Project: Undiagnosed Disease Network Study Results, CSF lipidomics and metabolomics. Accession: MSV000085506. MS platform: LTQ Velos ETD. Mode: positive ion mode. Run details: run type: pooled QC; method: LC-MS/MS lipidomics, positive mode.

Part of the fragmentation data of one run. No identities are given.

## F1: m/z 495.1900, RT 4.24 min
vs, > 70 %: [439.134]
m, 10–30 %: [369.192]

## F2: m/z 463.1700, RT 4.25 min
vs, > 70 %: [407.103]
s, 30–70 %: [463.166]
m, 10–30 %: [275.009 / 351.040]

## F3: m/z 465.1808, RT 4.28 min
vs, > 70 %: [433.139]
s, 30–70 %: [387.190 / 409.116]

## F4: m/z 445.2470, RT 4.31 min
vs, > 70 %: [429.214]
s, 30–70 %: [181.059 / 241.114 / 264.793 / 401.300 / 426.144 / 427.399]
m, 10–30 %: [151.040 / 233.109 / 269.171 / 333.245 / 337.278 / 385.315 / 389.232 / 417.930]
w, ≤ 10 %: [268.230 / 279.223 / 410.160 / 428.207]

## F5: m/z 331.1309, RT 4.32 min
vs, > 70 %: [275.054]
s, 30–70 %: [175.007 / 231.076]
w, ≤ 10 %: [83.081 / 101.078 / 181.029 / 227.128]

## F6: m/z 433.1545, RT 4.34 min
vs, > 70 %: [377.084]
m, 10–30 %: [321.050]
w, ≤ 10 %: [347.119]

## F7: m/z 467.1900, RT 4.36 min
vs, > 70 %: [333.137 / 435.161]
s, 30–70 %: [331.130 / 332.135 / 379.098 / 389.200 / 434.158]
m, 10–30 %: [117.010 / 371.189 / 378.095 / 388.197 / 467.187]
w, ≤ 10 %: [175.016 / 181.026 / 314.123 / 322.033 / 323.035 / 370.187 / 377.092 / 387.197 / 410.122 / 411.125 / 433.154 / 449.176]

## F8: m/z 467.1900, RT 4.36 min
vs, > 70 %: [434.206]
s, 30–70 %: [388.218 / 435.143]
m, 10–30 %: [389.182 / 410.139 / 433.346]
w, ≤ 10 %: [387.250 / 409.169 / 411.116]

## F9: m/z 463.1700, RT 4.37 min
vs, > 70 %: [407.102]
m, 10–30 %: [351.040 / 463.165]
w, ≤ 10 %: [275.008]

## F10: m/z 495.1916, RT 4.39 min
vs, > 70 %: [439.137]
m, 10–30 %: [369.200]

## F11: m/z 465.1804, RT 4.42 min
vs, > 70 %: [433.146]
s, 30–70 %: [387.203]
m, 10–30 %: [409.107]

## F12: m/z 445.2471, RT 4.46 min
vs, > 70 %: [427.292]
s, 30–70 %: [429.174]
m, 10–30 %: [184.114 / 257.062 / 272.140 / 283.004 / 297.286 / 301.370 / 312.236 / 368.205 / 386.111 / 389.148 / 395.172 / 401.121 / 428.423]
w, ≤ 10 %: [183.034 / 237.260 / 243.231 / 292.028 / 341.161 / 382.118 / 403.277 / 408.270 / 410.219 / 417.491 / 436.802]

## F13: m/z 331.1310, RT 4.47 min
vs, > 70 %: [175.000 / 275.025]
s, 30–70 %: [231.047]
m, 10–30 %: [83.020]
w, ≤ 10 %: [101.038 / 181.012 / 227.019]

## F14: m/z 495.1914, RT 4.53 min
vs, > 70 %: [439.120]
m, 10–30 %: [369.170]

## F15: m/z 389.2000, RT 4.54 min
vs, > 70 %: [333.137]
m, 10–30 %: [332.135 / 389.199]

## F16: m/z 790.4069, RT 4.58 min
vs, > 70 %: [773.645]
m, 10–30 %: [407.138 / 617.394 / 686.612 / 705.027 / 729.478 / 732.735 / 771.272 / 772.732]
w, ≤ 10 %: [173.179 / 209.209 / 265.247 / 279.127 / 332.250 / 387.206 / 409.041 / 485.330 / 487.487 / 529.360 / 532.184 / 543.240 / 560.838 / 601.457 / 606.530 / 609.976 / 641.657 / 672.178 / 681.197 / 688.554 / 692.330 / 697.701 / 715.617 / 737.676 / 755.282 / 756.478 / 758.233]

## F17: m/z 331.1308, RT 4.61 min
vs, > 70 %: [275.084]
s, 30–70 %: [175.003 / 231.048]
w, ≤ 10 %: [83.060 / 181.098 / 227.111]

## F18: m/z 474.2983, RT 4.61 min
vs, > 70 %: [387.167]
s, 30–70 %: [457.307]
m, 10–30 %: [439.277 / 456.211]
w, ≤ 10 %: [123.042 / 403.050 / 414.368 / 415.312 / 455.323]

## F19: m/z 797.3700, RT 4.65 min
vs, > 70 %: [409.176 / 410.179 / 411.182]

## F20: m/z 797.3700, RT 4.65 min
vs, > 70 %: [409.201 / 410.192 / 411.173]

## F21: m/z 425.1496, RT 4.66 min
vs, > 70 %: [325.187 / 407.171]
s, 30–70 %: [365.222 / 379.334 / 395.226 / 408.272]
m, 10–30 %: [195.084 / 295.213 / 337.175 / 339.107 / 343.236 / 351.372 / 367.372 / 369.172 / 377.244 / 389.752 / 393.397 / 413.201]
w, ≤ 10 %: [123.066 / 209.254 / 217.128 / 223.183 / 225.205 / 237.144 / 251.295 / 255.139 / 265.177 / 279.083 / 281.198 / 307.283 / 309.288 / 313.281 / 335.244 / 340.954 / 361.228 / 381.224]

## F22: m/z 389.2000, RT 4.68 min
vs, > 70 %: [333.136]
m, 10–30 %: [332.135 / 389.199]
w, ≤ 10 %: [175.016 / 176.019 / 276.072 / 277.073]

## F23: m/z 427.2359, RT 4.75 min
vs, > 70 %: [315.222 / 409.236]
s, 30–70 %: [185.130 / 269.181 / 367.192 / 410.343]
m, 10–30 %: [203.176 / 253.193 / 255.190 / 287.288 / 295.218 / 297.105 / 339.245 / 369.288 / 381.212 / 391.299 / 395.299]
w, ≤ 10 %: [169.160 / 195.064 / 209.145 / 223.271 / 235.221 / 239.190 / 271.263 / 279.192 / 299.152 / 301.741 / 309.072 / 311.347 / 313.230 / 316.017 / 337.101 / 353.275 / 355.207 / 383.328 / 408.290]

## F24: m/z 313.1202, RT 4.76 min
vs, > 70 %: [257.043]
s, 30–70 %: [83.088]
m, 10–30 %: [175.003 / 295.189]
w, ≤ 10 %: [227.014]

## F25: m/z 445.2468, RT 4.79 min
vs, > 70 %: [389.208]
s, 30–70 %: [427.281]
m, 10–30 %: [251.027 / 333.178 / 360.837 / 385.146 / 387.265 / 428.311 / 429.017]
w, ≤ 10 %: [197.082 / 198.882 / 221.202 / 237.232 / 271.147 / 284.313 / 287.099 / 289.268 / 302.951 / 307.211 / 329.281 / 341.105 / 347.153 / 351.212 / 355.263 / 356.226 / 357.187 / 362.903 / 364.970 / 386.121 / 397.331 / 402.240 / 404.320 / 409.316 / 410.309 / 426.666 / 436.797]

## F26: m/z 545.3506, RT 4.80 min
vs, > 70 %: [489.033 / 527.326]
s, 30–70 %: [485.232 / 487.255 / 503.288 / 528.250]
m, 10–30 %: [341.194 / 355.185 / 415.294 / 423.408 / 455.373 / 457.301 / 460.052 / 471.142 / 486.274 / 499.326 / 501.049 / 513.386 / 539.326]
w, ≤ 10 %: [205.175 / 211.104 / 285.171 / 297.172 / 323.285 / 343.275 / 353.098 / 391.387 / 425.109 / 440.302 / 447.207 / 450.257 / 451.245 / 461.064 / 481.353 / 507.163 / 536.897]

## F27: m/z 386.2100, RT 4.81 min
vs, > 70 %: [369.177]
w, ≤ 10 %: [314.259 / 331.181 / 354.432 / 368.033]

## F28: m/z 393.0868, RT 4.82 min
vs, > 70 %: [337.039]
s, 30–70 %: [393.082]

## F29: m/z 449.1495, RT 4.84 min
vs, > 70 %: [393.087]
s, 30–70 %: [260.993 / 337.024 / 449.150]
w, ≤ 10 %: [147.117]

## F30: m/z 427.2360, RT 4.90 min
vs, > 70 %: [409.213 / 410.281]
s, 30–70 %: [185.202 / 269.309 / 315.308 / 367.162]
m, 10–30 %: [195.087 / 203.187 / 223.209 / 287.277 / 295.147 / 297.153 / 346.969 / 353.223 / 369.234 / 381.292]
w, ≤ 10 %: [122.900 / 159.055 / 179.099 / 181.068 / 237.138 / 239.080 / 249.268 / 253.128 / 275.195 / 281.302 / 295.902 / 299.204 / 337.387 / 341.758 / 349.252 / 373.256 / 385.199 / 386.233 / 395.331 / 420.835]

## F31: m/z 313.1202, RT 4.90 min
vs, > 70 %: [257.039]
s, 30–70 %: [83.078]
m, 10–30 %: [175.088 / 295.131]
w, ≤ 10 %: [227.115 / 267.274 / 283.218]

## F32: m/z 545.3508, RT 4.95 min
vs, > 70 %: [489.173 / 527.177]
s, 30–70 %: [485.213 / 528.400]
m, 10–30 %: [245.056 / 299.131 / 311.324 / 369.077 / 381.113 / 415.342 / 447.162 / 456.193 / 472.916 / 487.376 / 488.108 / 501.271 / 503.275 / 509.264 / 513.198]
w, ≤ 10 %: [255.113 / 260.764 / 267.149 / 287.011 / 305.235 / 357.191 / 383.304 / 391.453 / 399.281 / 413.421 / 423.467 / 435.254 / 446.415 / 500.235 / 507.232 / 510.480 / 538.968]

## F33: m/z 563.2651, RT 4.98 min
vs, > 70 %: [507.159]
m, 10–30 %: [503.129 / 505.276 / 545.386]
w, ≤ 10 %: [365.244 / 504.265 / 527.330 / 544.771 / 554.986]

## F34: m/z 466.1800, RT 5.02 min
vs, > 70 %: [184.074]
s, 30–70 %: [104.107]
m, 10–30 %: [393.087 / 448.283]

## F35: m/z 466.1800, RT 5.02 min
vs, > 70 %: [448.547 / 449.211]
m, 10–30 %: [104.095 / 184.073]
w, ≤ 10 %: [433.187]

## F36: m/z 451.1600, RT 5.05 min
vs, > 70 %: [331.131 / 395.102]
s, 30–70 %: [377.093 / 387.195 / 433.155 / 451.163]
m, 10–30 %: [165.032 / 339.039]
w, ≤ 10 %: [117.010 / 175.016 / 231.079 / 260.993 / 261.997 / 262.997 / 275.069 / 313.121 / 321.030 / 369.184 / 394.091]

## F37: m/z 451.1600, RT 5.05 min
vs, > 70 %: [395.107]
s, 30–70 %: [387.197 / 394.189 / 433.150]
w, ≤ 10 %: [393.198]

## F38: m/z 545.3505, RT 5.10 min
vs, > 70 %: [489.101]
s, 30–70 %: [536.552]
m, 10–30 %: [371.039 / 377.828 / 485.183 / 487.270 / 509.402 / 510.369 / 527.536 / 528.398]
w, ≤ 10 %: [225.154 / 284.184 / 297.163 / 309.980 / 365.844 / 369.406 / 375.186 / 409.307 / 417.393 / 423.279 / 447.336 / 455.016 / 459.159 / 472.113 / 482.173 / 489.918]

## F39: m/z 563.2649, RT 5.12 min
vs, > 70 %: [507.269 / 563.259]
m, 10–30 %: [545.409]
w, ≤ 10 %: [377.280 / 419.307 / 465.095 / 487.461 / 503.250 / 504.222 / 505.343 / 526.668 / 527.388 / 544.469 / 546.279 / 553.982]

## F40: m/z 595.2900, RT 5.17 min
vs, > 70 %: [481.176]
s, 30–70 %: [539.229]
w, ≤ 10 %: [425.114 / 595.293]
